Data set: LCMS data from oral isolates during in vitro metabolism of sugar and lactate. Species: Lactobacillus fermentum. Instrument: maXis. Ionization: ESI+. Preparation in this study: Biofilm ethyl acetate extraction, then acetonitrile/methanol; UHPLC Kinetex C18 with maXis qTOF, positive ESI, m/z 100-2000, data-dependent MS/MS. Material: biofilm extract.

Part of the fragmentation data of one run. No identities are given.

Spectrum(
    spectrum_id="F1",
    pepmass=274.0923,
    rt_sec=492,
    mz=[96.0831, 98.0950, 110.0966, 124.1080, 131.0033, 138.1258, 139.0408, 139.1357, 140.1404, 140.1624, 141.1460, 146.0930, 153.0562, 159.9573, 160.1104, 163.1292, 172.1157, 179.1335, 184.9521, 195.1021, 196.9018, 197.9616, 204.0845, 211.0748, 212.9438, 213.9411, 217.1199, 221.0791, 233.1225, 233.9072, 243.0762, 245.0895, 254.0622, 272.1598, 272.2550, 274.0896],
    intensity=[26, 9, 17, 8, 8, 10, 6, 100, 43, 9, 6, 8, 9, 5, 20, 8, 10, 7, 7, 15, 8, 9, 7, 6, 6, 8, 7, 8, 6, 6, 8, 8, 5, 9, 9, 35]
)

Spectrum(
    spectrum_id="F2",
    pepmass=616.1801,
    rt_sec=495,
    mz=[141.1444, 236.9609, 271.1988, 351.9476, 365.1378, 366.1382, 374.4551, 389.8804, 404.9119, 414.9773, 415.9712, 421.1134, 422.9737, 471.1194, 483.1522, 495.4872, 498.1506, 499.1530, 527.1056, 528.1455, 529.0126, 540.0114, 542.1479, 543.1483, 555.1705, 555.7397, 557.1629, 557.2656, 558.1666, 558.2949, 559.1716, 560.1599, 598.1577, 613.8050, 614.1807, 616.1752],
    intensity=[3, 3, 3, 3, 4, 3, 3, 3, 3, 3, 2, 3, 3, 2, 2, 3, 5, 4, 2, 3, 3, 3, 4, 6, 3, 3, 59, 2, 26, 3, 6, 3, 4, 3, 5, 100]
)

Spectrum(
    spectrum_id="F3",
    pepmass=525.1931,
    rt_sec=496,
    mz=[96.0772, 101.9723, 138.0336, 138.1295, 139.1363, 140.1433, 152.0656, 160.1235, 195.1047, 210.0929, 215.9428, 245.0709, 245.9908, 259.1215, 274.0883, 274.1334, 275.0925, 276.0909, 292.0961, 292.1646, 295.1418, 322.9774, 337.1535, 367.1165, 404.0273, 406.4832, 411.8696, 418.1944, 418.4915, 427.9366, 430.1544, 431.9931, 442.9230, 455.9179, 461.1468, 465.2458],
    intensity=[8, 8, 8, 7, 50, 30, 8, 8, 10, 8, 9, 8, 8, 7, 100, 7, 45, 30, 8, 8, 11, 10, 8, 12, 12, 13, 7, 11, 8, 8, 12, 13, 9, 10, 8, 9]
)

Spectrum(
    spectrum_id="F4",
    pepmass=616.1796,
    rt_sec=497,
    mz=[141.0167, 234.9951, 262.9058, 318.0782, 339.1919, 347.9417, 368.4256, 394.9739, 398.9266, 439.1537, 455.9815, 471.1280, 483.1346, 491.1200, 496.0410, 498.1511, 499.1581, 506.5567, 507.5875, 519.3394, 530.9643, 543.1487, 544.1458, 549.2328, 555.1682, 556.1721, 557.0870, 557.1638, 557.6649, 558.0127, 558.1668, 559.1652, 598.1716, 599.1575, 614.1812, 616.1755],
    intensity=[3, 3, 3, 3, 3, 3, 3, 3, 3, 3, 3, 3, 3, 3, 3, 9, 6, 3, 5, 3, 3, 6, 4, 3, 6, 7, 3, 70, 3, 3, 17, 4, 4, 4, 7, 100]
)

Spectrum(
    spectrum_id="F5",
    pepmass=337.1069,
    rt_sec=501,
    mz=[100.9500, 134.9992, 140.9128, 145.1014, 149.0086, 195.0131, 197.0053, 199.1199, 200.1068, 233.1531, 236.0795, 247.2036, 253.0673, 256.0075, 259.0383, 276.0712, 277.1734, 295.1898, 296.9328, 308.9869, 311.1913, 315.0580, 326.9886, 330.9483, 332.2167, 334.1456, 335.1614, 335.2233, 335.2561, 337.1043],
    intensity=[2, 2, 2, 2, 3, 3, 2, 2, 3, 1, 3, 2, 3, 3, 1, 3, 2, 2, 2, 3, 2, 2, 2, 2, 1, 2, 2, 2, 5, 100]
)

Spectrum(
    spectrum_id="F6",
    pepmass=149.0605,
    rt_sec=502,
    mz=[103.0565, 105.0334, 105.0704, 106.0051, 106.0396, 107.0720, 117.0567, 119.0199, 119.0730, 120.0802, 121.0878, 122.0570, 124.0120, 127.9644, 131.0832, 132.0054, 133.0868, 133.9054, 134.0970, 135.1037, 136.1084, 147.0942, 149.0583],
    intensity=[3, 8, 2, 3, 2, 3, 3, 3, 3, 9, 4, 5, 3, 2, 2, 3, 2, 2, 44, 100, 18, 3, 24]
)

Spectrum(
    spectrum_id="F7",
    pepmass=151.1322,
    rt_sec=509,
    mz=[91.0589, 106.0664, 107.0771, 120.0802, 121.0854, 134.0961, 135.1047, 136.1068, 151.1309],
    intensity=[2, 3, 3, 17, 3, 24, 100, 12, 13]
)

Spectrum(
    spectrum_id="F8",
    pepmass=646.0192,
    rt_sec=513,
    mz=[220.1657, 259.1663, 262.9284, 279.9900, 281.9215, 285.9187, 324.2949, 328.9779, 342.9630, 345.8770, 376.8736, 376.9973, 383.4702, 399.8698, 406.1021, 406.2906, 426.9532, 426.9820, 436.9710, 437.1833, 438.9744, 447.4713, 451.0230, 453.9907, 465.1256, 495.9258, 508.3859, 517.5132, 523.8436, 542.9451, 582.0063, 587.0054, 605.0255, 616.1689, 644.0102, 646.0104],
    intensity=[4, 5, 4, 5, 5, 3, 4, 4, 4, 3, 4, 4, 4, 3, 4, 4, 4, 3, 5, 4, 5, 4, 5, 5, 3, 7, 6, 8, 3, 4, 4, 3, 4, 3, 100, 12]
)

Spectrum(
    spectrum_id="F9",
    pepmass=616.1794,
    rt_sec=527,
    mz=[130.9988, 222.7899, 229.0927, 232.1209, 243.1183, 258.8652, 261.1051, 265.8570, 273.1392, 285.1184, 296.8469, 305.0255, 312.9630, 328.9418, 350.9477, 359.9375, 418.6626, 420.9501, 432.9119, 451.1837, 454.8817, 479.2841, 498.1334, 500.1719, 523.0014, 543.1586, 544.1562, 555.1696, 556.1747, 557.1643, 558.1671, 559.1664, 563.1583, 604.3454, 614.1850, 616.1740],
    intensity=[9, 12, 12, 10, 8, 9, 9, 9, 7, 13, 13, 10, 9, 10, 9, 11, 10, 8, 8, 7, 9, 11, 12, 13, 7, 8, 7, 16, 14, 87, 54, 12, 8, 9, 8, 100]
)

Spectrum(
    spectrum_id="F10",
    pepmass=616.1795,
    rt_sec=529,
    mz=[251.0860, 265.1662, 275.1921, 287.9042, 304.1085, 307.1563, 316.1750, 319.9835, 323.2063, 329.9677, 348.8481, 380.9334, 407.0009, 423.2316, 442.0988, 444.9027, 467.3687, 484.1062, 485.8725, 495.9214, 498.1436, 502.2079, 502.9842, 504.9634, 505.9299, 538.4378, 555.1639, 556.1699, 557.1620, 558.1698, 558.2525, 559.1757, 571.8817, 601.1645, 614.1757, 616.1766],
    intensity=[6, 8, 8, 7, 9, 7, 8, 6, 8, 7, 7, 7, 8, 7, 6, 11, 6, 7, 6, 9, 8, 7, 9, 7, 6, 6, 6, 6, 53, 17, 6, 6, 10, 6, 18, 100]
)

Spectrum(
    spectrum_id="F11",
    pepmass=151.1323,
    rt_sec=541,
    mz=[120.0801, 121.0848, 122.0929, 134.0967, 135.1046, 136.1071, 148.1099, 151.1312],
    intensity=[7, 2, 2, 36, 100, 11, 3, 19]
)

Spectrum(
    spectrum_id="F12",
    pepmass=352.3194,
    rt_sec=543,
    mz=[93.0697, 107.9684, 157.0160, 175.9382, 185.9522, 195.9563, 251.2027, 261.9804, 271.9334, 277.0109, 278.9753, 289.9169, 292.8963, 313.1743, 313.2024, 326.9272, 332.2092, 333.2765, 335.2853, 337.2265, 350.3033],
    intensity=[81, 59, 58, 78, 54, 74, 49, 63, 43, 38, 50, 70, 100, 66, 31, 69, 57, 51, 51, 73, 66]
)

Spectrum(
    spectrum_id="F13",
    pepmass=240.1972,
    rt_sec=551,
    mz=[97.9669, 152.1097, 153.0685, 176.9666, 185.1037, 204.9725, 206.7629, 210.1188, 237.9391, 240.1968],
    intensity=[43, 33, 51, 30, 53, 57, 57, 56, 37, 100]
)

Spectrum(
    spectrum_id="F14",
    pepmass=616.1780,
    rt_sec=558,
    mz=[117.0738, 172.1079, 189.0397, 221.1324, 288.9689, 340.9426, 341.1962, 345.0781, 359.9526, 365.1315, 378.9008, 386.2188, 397.9539, 438.4784, 444.2314, 465.0441, 485.1402, 490.1458, 492.8195, 498.1465, 521.4142, 524.0259, 544.1562, 544.8436, 548.6361, 552.1612, 556.1586, 557.1584, 558.1652, 575.0273, 580.3559, 597.3597, 599.7747, 614.0713, 614.3327, 616.1725],
    intensity=[18, 10, 13, 11, 10, 9, 11, 10, 10, 18, 14, 12, 9, 13, 10, 10, 10, 10, 12, 15, 12, 13, 11, 9, 14, 10, 16, 58, 40, 11, 13, 13, 14, 10, 10, 100]
)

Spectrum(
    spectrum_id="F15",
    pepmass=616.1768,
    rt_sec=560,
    mz=[135.0014, 172.1131, 177.1096, 209.1162, 276.9612, 303.9802, 330.9155, 338.2628, 341.2182, 352.1455, 357.1945, 364.0458, 365.1364, 375.9662, 380.9373, 441.3000, 465.8685, 486.1401, 498.1507, 499.1486, 514.4167, 519.9882, 524.9466, 528.1204, 540.0323, 553.5322, 555.1671, 556.1621, 557.1628, 558.1622, 559.1744, 561.3934, 573.3820, 576.2639, 614.2143, 616.1721],
    intensity=[9, 9, 12, 8, 11, 11, 8, 12, 9, 9, 8, 10, 7, 8, 7, 8, 7, 7, 8, 7, 10, 9, 7, 8, 7, 12, 8, 7, 48, 18, 13, 9, 12, 8, 7, 100]
)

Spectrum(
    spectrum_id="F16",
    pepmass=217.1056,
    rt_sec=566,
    mz=[97.9866, 149.0182, 180.8879, 195.0186, 214.2674, 217.1038],
    intensity=[5, 6, 6, 9, 6, 100]
)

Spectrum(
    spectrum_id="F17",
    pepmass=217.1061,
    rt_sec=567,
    mz=[97.9886, 120.0207, 129.0201, 160.0731, 172.0505, 174.1199, 174.9234, 177.0037, 186.1323, 192.0092, 198.1073, 206.9690, 206.9891, 215.1626, 217.1050],
    intensity=[12, 9, 14, 8, 8, 13, 9, 9, 17, 13, 8, 8, 6, 8, 100]
)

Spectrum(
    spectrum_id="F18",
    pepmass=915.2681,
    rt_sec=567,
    mz=[146.9772, 195.1130, 236.9578, 273.7019, 294.2400, 295.2415, 295.2842, 296.2357, 297.8568, 299.0144, 359.0318, 438.9077, 441.9524, 452.8676, 486.8249, 544.2815, 553.8506, 616.1739, 644.0110, 645.0134, 650.8387, 709.8197, 719.9510, 724.9526, 767.9244, 786.7899, 824.8702, 837.6888, 856.6942],
    intensity=[3, 3, 3, 3, 100, 11, 3, 3, 2, 2, 3, 2, 2, 3, 4, 2, 3, 3, 21, 3, 3, 3, 2, 2, 3, 3, 3, 3, 3]
)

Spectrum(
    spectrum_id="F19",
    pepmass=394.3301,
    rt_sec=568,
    mz=[109.0984, 120.9775, 123.1145, 146.1027, 184.0723, 186.9848, 222.9235, 229.1348, 255.0179, 258.0397, 260.9699, 273.1720, 280.9265, 282.9649, 287.9446, 295.1930, 298.2021, 298.9283, 301.1104, 330.9987, 336.9195, 344.1026, 349.0115, 350.0496, 353.2826, 370.2116, 371.7602, 372.2762, 392.3188, 392.3519, 394.3292],
    intensity=[9, 13, 15, 13, 24, 15, 13, 15, 11, 11, 10, 14, 13, 13, 11, 10, 13, 9, 11, 12, 13, 15, 15, 9, 9, 12, 14, 14, 13, 9, 100]
)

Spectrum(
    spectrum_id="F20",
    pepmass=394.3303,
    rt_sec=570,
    mz=[136.9531, 150.0476, 167.1160, 184.0718, 187.0502, 198.0624, 229.9247, 232.0663, 252.9658, 255.1991, 257.9757, 267.0979, 269.9416, 271.9366, 277.1864, 291.9569, 292.9507, 298.9834, 304.9732, 305.9402, 313.9389, 336.9487, 345.3959, 347.7077, 353.9477, 355.1844, 358.0105, 360.0204, 361.2335, 368.9070, 372.2630, 392.3221, 394.3279],
    intensity=[9, 8, 11, 9, 9, 8, 9, 13, 8, 8, 13, 9, 7, 11, 11, 12, 10, 11, 10, 9, 11, 9, 9, 10, 10, 10, 7, 9, 9, 7, 18, 12, 100]
)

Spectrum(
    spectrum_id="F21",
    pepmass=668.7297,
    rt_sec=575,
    mz=[146.0979, 149.8649, 192.1472, 209.1191, 238.9595, 248.9463, 265.1696, 296.9773, 301.8362, 303.0545, 323.9188, 360.8708, 365.1316, 366.1338, 386.1289, 469.0915, 483.9444, 524.7826, 546.8895, 575.3758, 578.8085, 597.8853, 598.8784, 605.8827, 609.2626, 615.1766, 626.4276, 631.1935, 639.3849, 640.6940, 643.0688, 643.9927, 648.1711, 649.6616, 665.4047, 666.3548],
    intensity=[18, 10, 12, 11, 16, 11, 16, 9, 14, 10, 17, 18, 100, 33, 14, 9, 9, 9, 11, 12, 9, 12, 10, 12, 12, 11, 10, 10, 14, 9, 10, 15, 10, 11, 10, 11]
)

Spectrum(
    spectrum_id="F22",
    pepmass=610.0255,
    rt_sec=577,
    mz=[135.0015, 149.0936, 156.1420, 175.0578, 177.1159, 188.0997, 189.0398, 213.7900, 291.2334, 303.1204, 362.1763, 365.1348, 370.8325, 373.7624, 427.2084, 478.0956, 490.8689, 497.9314, 520.9692, 528.8572, 545.9546, 566.6163, 570.6311, 573.3273, 580.6766, 581.0019, 581.6805, 583.8325, 585.2993, 586.0369, 592.9564, 608.0157, 608.3487, 608.3814, 610.0211],
    intensity=[18, 13, 15, 12, 13, 13, 12, 15, 15, 12, 13, 21, 13, 13, 13, 13, 14, 14, 13, 13, 13, 13, 13, 12, 22, 28, 12, 17, 12, 11, 12, 42, 15, 22, 100]
)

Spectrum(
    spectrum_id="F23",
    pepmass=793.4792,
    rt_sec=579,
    mz=[121.0652, 135.0092, 142.0941, 270.9794, 291.2299, 313.0125, 335.2524, 341.2993, 366.1488, 375.1372, 459.8146, 472.7928, 537.9072, 555.9465, 557.1578, 560.8138, 595.3867, 617.1725, 619.1716, 658.4210, 684.4308, 712.9041, 728.4402, 746.9912, 749.2394, 749.4666, 749.9448, 750.9509, 756.3816, 767.4782, 782.9377, 790.6077, 790.9899, 791.0516, 791.4730, 793.4746],
    intensity=[13, 13, 12, 10, 13, 10, 12, 10, 12, 11, 14, 10, 12, 13, 13, 12, 12, 10, 16, 14, 14, 10, 11, 14, 12, 13, 22, 11, 12, 13, 10, 10, 18, 13, 12, 100]
)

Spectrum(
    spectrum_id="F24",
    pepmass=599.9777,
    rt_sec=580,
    mz=[119.0546, 124.0815, 135.0029, 163.0251, 189.0973, 210.1190, 322.9632, 355.2222, 362.2331, 377.2293, 395.9557, 524.2904, 533.3060, 534.8513, 536.9106, 537.9903, 551.3199, 555.9491, 556.2985, 556.6396, 556.9839, 564.9689, 565.9985, 566.5594, 566.6661, 570.6171, 570.9354, 571.3349, 575.9393, 576.2976, 581.0068, 597.9700, 598.2988, 598.3171, 598.3268, 599.9777],
    intensity=[13, 11, 19, 11, 13, 12, 11, 11, 11, 12, 11, 13, 12, 11, 16, 11, 12, 23, 10, 13, 14, 14, 12, 12, 12, 13, 13, 12, 13, 10, 23, 25, 11, 11, 12, 100]
)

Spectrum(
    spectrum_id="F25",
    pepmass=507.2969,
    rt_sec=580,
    mz=[102.0709, 104.1079, 146.0945, 155.0979, 177.1142, 184.0737, 188.0997, 235.1356, 240.0992, 253.1394, 281.1636, 285.3538, 289.1822, 291.2182, 301.8363, 319.2223, 354.6823, 355.2109, 365.1299, 427.2290, 453.1602, 477.9433, 485.7657, 489.0056, 504.1591, 504.3691, 505.2823, 505.6130, 507.2959],
    intensity=[15, 16, 16, 16, 28, 16, 12, 13, 17, 12, 12, 13, 16, 13, 15, 14, 12, 13, 19, 13, 13, 13, 13, 15, 17, 14, 22, 13, 100]
)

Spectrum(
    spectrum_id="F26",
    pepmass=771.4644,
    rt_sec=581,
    mz=[155.0992, 162.1395, 177.1104, 188.1030, 221.1330, 225.1279, 250.1787, 291.2333, 365.1275, 374.9252, 376.2249, 440.1345, 485.1184, 507.2828, 566.9525, 581.3123, 671.8785, 680.9104, 686.5097, 705.1405, 706.4359, 713.3928, 719.4334, 727.4330, 727.4950, 727.9477, 728.4509, 728.9396, 734.3793, 735.3963, 749.4517, 752.9371, 768.8802, 768.9398, 769.4751, 771.4614],
    intensity=[11, 11, 27, 14, 9, 10, 10, 12, 14, 11, 13, 10, 11, 11, 10, 11, 9, 10, 11, 9, 13, 12, 11, 23, 9, 27, 14, 16, 19, 19, 9, 9, 10, 10, 17, 100]
)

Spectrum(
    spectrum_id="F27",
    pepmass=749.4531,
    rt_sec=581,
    mz=[102.0729, 121.0717, 124.0793, 155.1019, 171.1095, 175.0946, 184.0769, 199.1255, 212.1345, 221.1443, 234.0778, 264.2597, 279.8936, 295.0530, 303.6854, 365.1360, 404.2860, 406.2889, 409.2992, 432.1298, 451.9069, 552.3110, 601.3013, 607.5102, 704.8446, 705.2432, 705.4202, 705.9174, 706.4059, 707.0390, 712.3514, 712.8434, 713.9033, 746.7083, 746.9649, 749.4459],
    intensity=[6, 6, 8, 7, 5, 6, 5, 7, 7, 5, 6, 6, 6, 5, 6, 10, 5, 6, 6, 6, 5, 5, 7, 5, 6, 7, 6, 8, 6, 6, 10, 5, 5, 6, 7, 100]
)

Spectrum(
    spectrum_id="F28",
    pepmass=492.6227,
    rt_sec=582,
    mz=[99.0771, 102.0688, 135.0015, 147.0858, 161.9799, 231.1245, 232.1058, 232.1271, 262.8833, 280.0967, 283.8395, 288.9173, 312.0800, 314.1789, 317.1880, 322.1125, 331.6763, 361.9339, 365.1289, 366.9527, 403.9874, 420.1646, 424.4650, 441.9902, 453.1601, 459.1874, 463.2606, 463.9333, 472.0055, 485.2587, 490.9507],
    intensity=[33, 33, 63, 38, 32, 39, 36, 48, 34, 43, 34, 36, 42, 35, 41, 37, 37, 34, 32, 42, 33, 41, 46, 38, 36, 41, 100, 42, 32, 37, 62]
)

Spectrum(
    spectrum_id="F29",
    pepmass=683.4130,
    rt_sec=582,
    mz=[134.0850, 177.1097, 200.9494, 209.1220, 221.1325, 248.2089, 259.1696, 261.2241, 265.1616, 273.2248, 287.1484, 309.1898, 323.9546, 365.1380, 366.1405, 419.2614, 478.8181, 522.1417, 556.8383, 559.0195, 570.0084, 587.9848, 620.8762, 622.0388, 638.0319, 639.3809, 639.8882, 640.8552, 641.8989, 658.2880, 660.3423, 660.7668, 680.4581, 680.9219, 681.4610, 683.4093],
    intensity=[6, 12, 6, 6, 8, 7, 6, 8, 10, 6, 6, 6, 7, 34, 20, 7, 6, 6, 8, 10, 7, 7, 6, 6, 7, 11, 7, 6, 6, 9, 6, 7, 15, 6, 6, 100]
)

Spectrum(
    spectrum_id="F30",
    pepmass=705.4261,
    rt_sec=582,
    mz=[133.0853, 155.1042, 177.1123, 184.0726, 185.0767, 279.1615, 323.2350, 331.7089, 334.6914, 353.2220, 365.1342, 366.1363, 384.1604, 418.8540, 454.3004, 465.2888, 469.0009, 622.2604, 627.2996, 629.9891, 635.3804, 639.8959, 639.9889, 643.9944, 661.8893, 662.4143, 663.4194, 668.8589, 670.3163, 687.5947, 702.6799, 703.0334, 703.3553, 703.4419, 703.5759, 705.4199],
    intensity=[8, 4, 5, 15, 4, 4, 5, 5, 3, 5, 100, 24, 3, 4, 3, 4, 4, 4, 5, 5, 5, 8, 3, 7, 12, 4, 6, 4, 4, 4, 4, 4, 4, 8, 7, 80]
)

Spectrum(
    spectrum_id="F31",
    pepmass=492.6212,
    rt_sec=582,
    mz=[136.0046, 146.0931, 156.1345, 163.1191, 175.0788, 177.1092, 199.1227, 202.9489, 210.1189, 277.0905, 287.1484, 291.1416, 323.0668, 372.1865, 395.2351, 406.0661, 408.2346, 428.3156, 430.7202, 458.7226, 463.2818, 477.9432, 486.2938, 490.7321, 490.9487],
    intensity=[40, 41, 40, 43, 60, 40, 44, 46, 41, 49, 49, 41, 46, 54, 51, 60, 51, 46, 40, 41, 49, 60, 55, 43, 100]
)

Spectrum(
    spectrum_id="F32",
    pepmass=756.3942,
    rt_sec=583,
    mz=[135.0084, 142.0396, 144.0747, 175.0999, 177.1097, 184.0520, 184.0763, 365.1342, 371.1697, 375.1872, 384.2384, 398.1088, 435.2132, 441.3712, 450.0895, 474.2998, 489.8772, 491.9099, 504.9010, 571.5203, 584.9292, 611.9033, 657.3437, 658.3186, 672.3687, 678.0571, 705.4170, 706.4194, 711.3106, 713.4034, 717.8649, 719.3320, 720.3304, 735.4206, 754.1608, 756.3873],
    intensity=[10, 11, 12, 12, 10, 13, 21, 30, 11, 10, 12, 12, 10, 10, 11, 10, 13, 12, 10, 10, 10, 10, 10, 10, 12, 10, 12, 10, 11, 10, 12, 11, 14, 10, 10, 100]
)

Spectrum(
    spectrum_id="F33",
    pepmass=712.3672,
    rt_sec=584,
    mz=[127.1462, 177.1097, 219.9326, 257.9663, 321.1239, 335.2524, 391.8793, 393.3186, 394.3346, 399.2533, 410.0886, 463.2820, 468.8674, 500.3946, 520.9282, 523.9167, 531.8179, 537.8010, 551.3246, 567.1895, 577.3539, 581.0179, 613.0411, 623.1991, 623.8998, 628.8508, 639.9235, 640.3817, 672.4152, 672.9250, 678.8140, 687.7566, 691.3911, 709.8519, 710.3344, 712.3656],
    intensity=[16, 19, 12, 11, 10, 13, 13, 14, 15, 11, 21, 11, 10, 13, 10, 16, 14, 11, 10, 10, 11, 13, 11, 11, 13, 13, 11, 11, 13, 13, 12, 19, 11, 11, 13, 100]
)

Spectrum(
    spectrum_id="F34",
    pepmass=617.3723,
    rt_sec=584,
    mz=[168.1055, 177.1123, 190.1194, 215.1306, 221.1443, 239.1564, 253.1323, 286.8517, 288.9308, 289.1822, 289.2194, 291.2295, 334.9609, 359.0433, 393.9662, 427.2166, 441.9610, 452.4486, 477.9737, 478.0172, 487.8663, 496.0501, 530.9370, 532.8096, 533.3610, 539.9353, 540.0059, 540.0463, 551.6611, 554.3287, 557.1627, 573.8499, 574.3213, 614.6584, 614.9869, 617.3640],
    intensity=[21, 19, 25, 18, 18, 18, 18, 16, 22, 17, 23, 18, 17, 17, 16, 20, 18, 16, 20, 18, 17, 17, 16, 17, 17, 16, 48, 16, 20, 19, 28, 17, 18, 17, 18, 100]
)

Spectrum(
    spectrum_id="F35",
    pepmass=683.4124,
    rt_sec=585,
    mz=[135.0084, 147.0775, 177.1123, 209.1220, 221.1366, 274.2224, 293.2337, 330.9844, 331.2162, 341.2070, 356.1830, 378.2117, 380.2580, 400.9212, 420.2686, 438.9870, 439.2331, 494.0353, 494.9160, 509.7646, 529.3835, 564.8741, 585.3095, 626.1985, 629.3299, 637.3434, 638.1727, 639.3776, 646.8252, 651.9310, 656.1707, 658.6761, 680.3841, 680.9052, 681.4301, 683.4055],
    intensity=[5, 5, 5, 4, 4, 5, 4, 5, 5, 6, 6, 4, 4, 5, 5, 5, 5, 4, 5, 5, 5, 7, 7, 6, 4, 5, 6, 5, 6, 5, 5, 5, 5, 7, 7, 100]
)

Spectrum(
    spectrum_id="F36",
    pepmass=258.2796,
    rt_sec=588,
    mz=[96.9865, 131.0103, 133.0500, 139.0245, 148.8920, 154.0798, 156.8889, 159.0601, 159.9650, 166.9901, 167.0221, 167.9198, 169.0798, 175.0314, 179.9977, 203.9653, 208.9091, 224.0125, 230.9975, 231.1064, 240.2596, 255.9979, 256.3033, 258.2796],
    intensity=[11, 9, 13, 11, 10, 12, 9, 12, 8, 11, 13, 12, 11, 12, 11, 11, 11, 10, 8, 14, 7, 10, 18, 100]
)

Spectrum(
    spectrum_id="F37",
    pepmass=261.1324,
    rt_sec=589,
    mz=[112.9991, 146.9942, 161.9165, 172.1236, 184.8845, 190.9683, 203.1418, 206.0310, 222.1843, 223.0335, 240.2009, 241.8229, 259.2893, 261.1291],
    intensity=[12, 10, 14, 14, 7, 11, 15, 12, 11, 7, 8, 11, 17, 100]
)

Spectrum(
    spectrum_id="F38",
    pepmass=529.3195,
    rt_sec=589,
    mz=[117.0932, 128.1512, 137.9728, 144.0771, 166.0912, 221.1058, 282.9048, 292.2394, 301.2072, 322.9800, 332.9417, 347.1664, 362.0777, 391.9620, 419.3674, 433.1315, 437.6912, 448.5287, 460.9546, 462.4727, 464.9025, 471.8671, 486.2543, 492.6031, 507.2962, 513.4603, 522.2689, 523.2791, 526.1055, 526.6031, 526.8178, 526.9342, 527.0508, 527.2885, 527.3890, 529.3162],
    intensity=[11, 12, 10, 12, 20, 17, 10, 22, 10, 10, 13, 13, 11, 12, 10, 14, 12, 13, 10, 15, 17, 14, 15, 13, 13, 10, 10, 10, 10, 17, 11, 15, 11, 15, 13, 100]
)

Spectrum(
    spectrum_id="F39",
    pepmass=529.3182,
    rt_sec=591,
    mz=[97.0708, 102.0662, 135.1148, 155.0695, 199.0272, 221.1369, 229.0988, 237.1447, 238.9687, 254.0592, 271.1497, 299.2004, 331.1691, 336.1895, 341.1962, 342.9741, 361.4456, 365.8860, 373.1085, 419.2370, 419.3511, 421.0972, 428.8759, 448.4949, 463.0635, 466.2509, 471.2837, 484.8554, 495.2658, 507.6100, 507.9691, 512.2524, 526.6036, 527.3159, 527.6154, 529.3157],
    intensity=[11, 17, 10, 16, 17, 14, 17, 16, 13, 10, 11, 16, 12, 11, 15, 12, 12, 11, 16, 11, 10, 16, 11, 11, 15, 15, 10, 13, 11, 14, 16, 16, 13, 12, 15, 100]
)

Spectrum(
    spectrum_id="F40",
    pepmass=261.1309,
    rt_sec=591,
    mz=[171.9383, 203.1474, 237.0436, 238.9506, 248.1337, 257.3018, 257.7713, 257.9535, 259.1279, 259.2826, 261.1323],
    intensity=[15, 8, 10, 14, 10, 9, 6, 11, 8, 8, 100]
)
